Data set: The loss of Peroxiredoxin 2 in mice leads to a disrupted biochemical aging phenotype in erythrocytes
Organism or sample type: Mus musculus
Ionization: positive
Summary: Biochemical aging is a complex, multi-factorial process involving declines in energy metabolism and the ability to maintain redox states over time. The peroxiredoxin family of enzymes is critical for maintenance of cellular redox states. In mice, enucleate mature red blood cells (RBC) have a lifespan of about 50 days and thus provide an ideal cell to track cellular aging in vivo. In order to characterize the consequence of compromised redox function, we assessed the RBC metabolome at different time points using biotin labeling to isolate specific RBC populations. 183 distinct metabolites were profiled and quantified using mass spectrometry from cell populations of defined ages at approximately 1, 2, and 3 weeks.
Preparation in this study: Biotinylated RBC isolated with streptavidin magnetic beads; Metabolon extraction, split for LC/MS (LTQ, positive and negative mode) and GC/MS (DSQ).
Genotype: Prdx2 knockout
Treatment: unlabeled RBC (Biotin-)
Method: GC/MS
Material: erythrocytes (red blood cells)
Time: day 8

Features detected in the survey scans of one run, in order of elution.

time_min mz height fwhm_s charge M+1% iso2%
16.30 135.1 1.0e5 2 - - -
16.30 268.2 6.5e4 3 - - -
16.30 190.7 1.7e5 4 - - -
16.31 132.2 6.2e4 2 - - -
16.31 279.6 8.2e4 1 - - -
16.31 69.3 6.4e4 2 - - -
16.32 342.8 8.8e4 2 - - -
16.32 203.9 6.6e4 1 - - -
16.32 210.0 7.2e4 3 - - -
16.33 146.7 1.8e5 2 - - -
16.33 325.9 8.0e4 1 - - -
16.34 205.6 1.6e5 3 - - -
16.34 415.1 8.5e4 2 - - -
16.34 134.2 6.7e4 6 - - -
16.34 194.1 6.5e4 1 - - -
16.35 204.4 8.0e4 3 - - -
16.35 430.0 7.9e4 8 - - -
16.36 205.9 2.8e5 4 - - -
16.36 149.1 9.1e4 3 - - -
16.36 95.7 1.2e5 2 - - -
16.36 222.2 6.2e4 1 - - -
16.36 268.1 6.1e4 2 - - -
16.37 203.3 9.6e4 1 - - -
16.37 72.3 1.9e5 3 - - -
16.37 280.3 1.2e5 8 - - -
16.37 279.6 6.4e4 2 - - -
16.37 310.6 1.0e5 2 - - -
16.37 69.2 8.2e4 2 - - -
16.37 96.9 7.0e4 3 - - -
16.38 129.0 1.8e5 1 - - -
16.38 195.0 6.2e4 4 - - -
16.38 115.0 6.3e4 2 - - -
16.39 251.0 9.2e4 2 - - -
16.39 103.0 6.8e4 1 - - -
16.39 327.9 6.4e4 1 - - -
16.40 146.3 1.6e5 2 - - -
16.40 430.4 8.2e4 3 - - -
16.40 326.1 9.4e4 1 - - -
16.40 55.1 9.7e4 3 - - -
16.41 96.2 2.3e5 5 - - -
16.41 135.1 9.0e4 5 - - -
16.41 249.2 8.1e4 3 - - -
16.42 205.2 1.8e5 5 - - -
16.42 266.2 9.1e4 2 - - -
16.42 219.3 7.2e4 2 - - -
16.42 343.3 7.0e4 1 - - -
16.42 284.1 6.7e4 2 - - -
16.42 340.6 1.1e5 2 - - -
16.42 357.0 6.6e4 2 - - -
16.43 146.6 1.2e5 2 - - -
16.43 265.1 1.1e5 4 - - -
16.43 356.0 7.9e4 1 - - -
16.44 268.1 9.0e4 1 - - -
16.45 324.7 9.6e4 2 - - -
16.45 311.2 8.9e4 2 - - -
16.45 117.1 6.9e4 4 - - -
16.45 176.4 6.9e4 4 - - -
16.45 133.2 2.4e5 2 - - -
16.45 146.2 7.1e4 3 - - -
16.46 295.1 7.9e4 4 - - -
16.46 204.5 7.5e4 2 - - -
16.47 77.1 8.7e4 2 - - -
16.47 222.1 6.5e4 2 - - -
16.48 326.0 6.9e4 2 - - -
16.48 253.1 6.7e4 1 - - -
16.49 96.7 9.2e4 3 - - -
16.49 161.1 6.6e4 1 - - -
16.50 343.1 1.3e5 2 1 29 -
16.50 249.1 8.8e4 3 - - -
16.50 205.8 1.5e5 1 - - -
16.50 340.5 1.1e5 2 - - -
16.51 342.1 1.7e5 15 - - -
16.51 280.0 1.3e5 2 - - -
16.51 210.1 1.1e5 1 - - -
16.51 135.3 7.1e4 4 - - -
16.52 192.1 1.5e5 7 - - -
16.52 326.2 7.1e4 7 - - -
16.52 55.1 6.5e4 5 - - -
16.53 190.1 1.2e5 2 - - -
16.54 78.1 7.5e4 3 - - -
16.54 430.2 6.7e4 1 - - -
16.55 324.7 1.2e5 2 - - -
16.55 266.5 9.4e4 1 - - -
16.55 95.6 1.7e5 2 - - -
16.55 340.3 1.1e5 2 - - -
16.55 204.5 8.6e4 4 - - -
16.55 77.1 7.1e4 4 - - -
16.55 206.0 1.3e5 2 - - -
16.55 194.2 7.5e4 2 - - -
16.55 295.2 6.2e4 3 - - -
16.56 327.0 1.6e5 2 - - -
16.56 267.3 9.9e4 3 - - -
16.57 96.1 2.1e5 5 - - -
16.57 131.1 7.9e4 2 - - -
16.57 203.1 8.5e4 1 - - -
16.57 210.2 7.6e4 3 - - -
16.57 402.0 6.5e4 2 - - -
16.57 117.0 6.2e4 2 - - -
16.58 415.1 8.2e4 3 - - -
16.58 132.1 7.0e4 4 - - -
